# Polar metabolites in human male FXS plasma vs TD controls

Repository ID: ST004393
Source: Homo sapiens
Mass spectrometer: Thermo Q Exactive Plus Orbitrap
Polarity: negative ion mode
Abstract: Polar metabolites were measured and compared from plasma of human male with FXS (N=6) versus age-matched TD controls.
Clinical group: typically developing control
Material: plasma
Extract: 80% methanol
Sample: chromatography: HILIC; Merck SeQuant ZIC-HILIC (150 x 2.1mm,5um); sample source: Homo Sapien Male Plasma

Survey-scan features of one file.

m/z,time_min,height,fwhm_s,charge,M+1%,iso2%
190.965,3.03,2.1e5,10,-,-,-
100.998,3.03,1.4e5,12,-,-,-
352.016,3.03,1.2e5,18,-,-,-
188.034,3.03,1.2e5,19,-,-,-
133.991,3.03,1.1e5,34,-,-,-
218.068,3.03,1.1e5,19,-,-,-
272.883,3.03,1.1e5,122,-,-,-
210.931,3.03,1.0e5,35,-,-,-
341.070,3.03,1.0e5,17,-,-,-
170.046,3.03,9.7e4,7,-,-,-
147.055,3.03,9.1e4,16,-,-,-
106.036,3.03,8.1e4,16,-,-,-
149.082,3.03,6.7e4,6,-,-,-
84.019,3.03,6.4e4,7,-,-,-
241.072,3.06,7.3e4,10,-,-,-
170.071,3.06,6.5e4,10,-,-,-
215.068,3.06,6.4e4,7,-,-,-
194.905,3.08,6.9e5,86,-,-,-
206.046,3.08,9.3e4,20,-,-,-
166.050,3.08,8.2e4,69,-,-,-
95.060,3.08,8.1e4,24,-,-,-
264.107,3.08,7.9e4,36,-,-,-
106.048,3.08,7.1e4,12,-,-,-
120.065,3.10,4.8e5,252,-,-,-
79.956,3.10,2.7e5,17,-,-,-
154.086,3.10,8.5e4,30,-,-,-
123.901,3.10,7.1e4,10,-,-,-
149.993,3.13,6.8e4,13,-,-,-
141.029,3.13,6.7e4,7,-,-,-
210.078,3.15,4.1e5,22,-,-,-
115.014,3.15,1.9e5,20,-,-,-
212.057,3.15,1.5e5,20,-,-,-
227.105,3.15,1.4e5,20,-,-,-
94.040,3.15,1.3e5,20,-,-,-
132.039,3.15,1.3e5,10,-,-,-
79.029,3.15,1.3e5,20,-,-,-
123.030,3.15,1.3e5,20,-,-,-
218.104,3.15,1.2e5,23,-,-,-
201.089,3.15,1.2e5,20,-,-,-
137.046,3.15,1.1e5,6,-,-,-
172.051,3.15,1.1e5,19,-,-,-
137.071,3.15,1.1e5,30,-,-,-
154.061,3.15,1.1e5,19,-,-,-
125.071,3.15,1.1e5,6,-,-,-
131.043,3.15,1.0e5,19,-,-,-
174.041,3.15,1.0e5,19,-,-,-
175.025,3.15,9.8e4,12,-,-,-
119.043,3.15,9.7e4,14,-,-,-
219.088,3.15,9.5e4,20,-,-,-
151.070,3.15,8.9e4,6,-,-,-
176.093,3.15,8.6e4,12,-,-,-
160.070,3.15,8.6e4,7,-,-,-
135.038,3.15,7.8e4,22,-,-,-
203.997,3.15,7.6e4,11,-,-,-
246.100,3.15,7.6e4,4,-,-,-
187.081,3.15,7.4e4,14,-,-,-
124.059,3.15,7.1e4,6,-,-,-
139.014,3.15,7.0e4,7,-,-,-
95.013,3.18,8.8e4,29,-,-,-
226.109,3.18,8.8e4,6,-,-,-
238.108,3.20,2.0e5,112,-,-,-
205.980,3.20,1.7e5,10,-,-,-
203.001,3.20,1.2e5,13,-,-,-
100.984,3.20,9.7e4,36,-,-,-
126.027,3.20,9.2e4,10,-,-,-
86.939,3.22,3.0e5,13,-,-,-
127.039,3.25,8.4e4,45,-,-,-
258.921,3.25,7.5e4,6,-,-,-
242.013,3.25,7.5e4,11,-,-,-
188.071,3.27,6.8e5,17,-,-,-
139.003,3.27,9.0e4,27,-,-,-
168.049,3.27,7.1e4,7,-,-,-
108.044,3.30,1.6e5,164,-,-,-
149.035,3.30,1.4e5,43,-,-,-
137.046,3.30,1.3e5,9,-,-,-
84.027,3.30,1.3e5,11,-,-,-
84.019,3.30,1.2e5,13,-,-,-
96.044,3.30,1.1e5,37,-,-,-
125.071,3.30,1.0e5,9,-,-,-
143.070,3.30,1.0e5,52,-,-,-
106.036,3.30,8.9e4,9,-,-,-
126.030,3.30,8.4e4,7,-,-,-
147.055,3.30,8.3e4,17,-,-,-
106.048,3.30,8.1e4,11,-,-,-
89.036,3.30,7.7e4,27,-,-,-
151.070,3.30,7.7e4,6,-,-,-
162.041,3.30,7.4e4,13,-,-,-
215.057,3.30,6.9e4,6,-,-,-
149.082,3.30,6.5e4,10,-,-,-
260.007,3.30,6.4e4,13,-,-,-
76.003,3.32,3.1e5,10,-,-,-
97.003,3.32,1.6e5,9,-,-,-
140.045,3.32,1.4e5,10,-,-,-
100.003,3.32,9.9e4,32,-,-,-
187.073,3.32,9.8e4,10,-,-,-
149.054,3.32,8.7e4,43,-,-,-
149.986,3.32,8.7e4,13,-,-,-
179.071,3.32,8.4e4,17,-,-,-
154.061,3.32,8.1e4,9,-,-,-
158.081,3.32,7.6e4,17,-,-,-
